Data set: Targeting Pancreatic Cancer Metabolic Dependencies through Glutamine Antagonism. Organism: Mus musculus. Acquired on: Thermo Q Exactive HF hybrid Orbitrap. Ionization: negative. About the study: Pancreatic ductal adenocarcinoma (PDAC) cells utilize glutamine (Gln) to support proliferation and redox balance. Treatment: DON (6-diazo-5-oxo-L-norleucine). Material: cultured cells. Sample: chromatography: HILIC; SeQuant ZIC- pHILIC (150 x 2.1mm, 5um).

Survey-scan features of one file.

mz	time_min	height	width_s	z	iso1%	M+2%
314.885	23.39	3.7e4	148	-	-	-
122.032	23.39	3.1e4	5	-	-	-
76.957	23.39	2.6e4	28	-	-	-
174.946	23.42	3.3e4	23	-	-	-
94.963	23.44	6.4e4	7	-	-	-
128.036	23.44	3.3e4	14	-	-	-
233.923	23.44	2.8e4	248	-	-	-
91.036	23.46	5.8e4	14	-	-	-
172.998	23.46	5.4e4	19	-	-	-
77.968	23.46	3.7e4	391	-	-	-
76.981	23.46	2.6e4	40	-	-	-
140.977	23.49	2.9e4	22	-	-	-
135.028	23.51	2.6e4	147	-	-	-
139.006	23.53	1.0e5	21	-	-	-
158.943	23.53	4.7e4	47	-	-	-
166.014	23.53	3.0e4	28	-	-	-
132.867	23.53	2.6e4	52	-	-	-
114.935	23.55	1.6e5	14	-	-	-
165.018	23.60	4.7e4	28	-	-	-
94.996	23.62	1.1e5	28	-	-	-
94.963	23.62	1.0e5	8	-	-	-
91.006	23.62	5.3e4	7	-	-	-
172.917	23.62	4.6e4	7	-	-	-
172.999	23.62	4.2e4	10	-	-	-
128.036	23.65	3.3e4	7	-	-	-
122.035	23.67	2.7e4	18	-	-	-
94.997	23.71	7.3e4	12	-	-	-
122.036	23.71	2.8e4	18	-	-	-
114.935	23.74	1.6e5	15	-	-	-
158.943	23.74	4.4e4	22	-	-	-
167.057	23.74	3.0e4	25	-	-	-
139.006	23.76	7.1e4	8	-	-	-
139.006	23.87	6.3e4	6	-	-	-
122.038	23.87	3.1e4	7	-	-	-
312.010	23.90	3.7e4	201	-	-	-
169.097	23.92	6.8e4	96	-	-	-
91.036	23.92	6.0e4	11	-	-	-
155.946	23.92	3.3e4	14	-	-	-
94.996	23.99	9.8e4	14	-	-	-
244.905	23.99	4.8e4	206	-	-	-
114.935	24.01	1.4e5	10	-	-	-
165.019	24.01	3.1e4	31	-	-	-
310.877	24.01	2.8e4	69	-	-	-
166.093	24.01	2.8e4	30	-	-	-
172.917	24.04	3.6e4	23	-	-	-
125.899	24.06	1.0e5	33	-	-	-
94.963	24.06	9.9e4	12	-	-	-
91.005	24.06	6.2e4	11	-	-	-
158.943	24.06	3.7e4	23	-	-	-
127.983	24.06	3.1e4	39	-	-	-
166.015	24.06	3.0e4	18	-	-	-
157.123	24.08	2.9e4	89	-	-	-
91.037	24.10	6.1e4	14	-	-	-
264.907	24.10	3.8e4	53	-	-	-
114.935	24.13	1.5e5	11	-	-	-
304.900	24.13	3.1e4	44	-	-	-
122.038	24.13	3.0e4	12	-	-	-
172.915	24.17	2.9e4	17	-	-	-
94.962	24.19	9.2e4	17	-	-	-
203.833	24.19	5.1e4	287	-	-	-
167.057	24.24	3.1e4	45	-	-	-
166.092	24.24	2.9e4	18	-	-	-
370.871	24.27	3.7e4	35	-	-	-
350.869	24.27	2.8e4	47	-	-	-
122.038	24.27	2.7e4	11	-	-	-
139.006	24.29	4.7e4	14	-	-	-
416.841	24.31	2.6e4	32	-	-	-
436.843	24.38	3.0e4	31	-	-	-
434.854	24.38	2.6e4	29	-	-	-
91.006	24.43	4.9e4	7	-	-	-
376.863	24.43	3.3e4	11	-	-	-
125.899	24.45	1.3e5	18	-	-	-
114.935	24.48	1.6e5	27	-	-	-
94.963	24.48	8.2e4	20	-	-	-
94.997	24.50	8.0e4	17	-	-	-
91.005	24.50	7.2e4	9	-	-	-
91.037	24.50	5.3e4	10	-	-	-
101.003	24.50	3.0e4	14	-	-	-
93.018	24.52	7.1e4	179	-	-	-
120.971	24.52	3.0e4	25	-	-	-
215.837	24.55	4.9e4	71	-	-	-
94.996	24.57	7.0e4	38	-	-	-
127.896	24.59	2.9e4	23	-	-	-
92.024	24.62	3.8e4	273	-	-	-
78.102	24.64	1.2e5	23	-	-	-
79.997	24.64	3.3e4	7	-	-	-
185.970	24.64	3.3e4	6	-	-	-
200.956	24.64	3.2e4	8	-	-	-
184.921	24.64	3.0e4	7	-	-	-
91.036	24.68	7.7e4	38	-	-	-
224.915	24.68	5.8e4	22	-	-	-
100.966	24.75	1.7e5	10	-	-	-
440.696	24.75	1.5e5	10	-	-	-
140.947	24.75	1.2e5	15	-	-	-
78.119	24.75	6.8e4	29	-	-	-
78.089	24.75	6.1e4	31	-	-	-
87.331	24.75	5.0e4	19	-	-	-
122.017	24.78	1.7e5	9	-	-	-
122.045	24.78	1.5e5	13	-	-	-
78.102	24.78	1.3e5	15	-	-	-
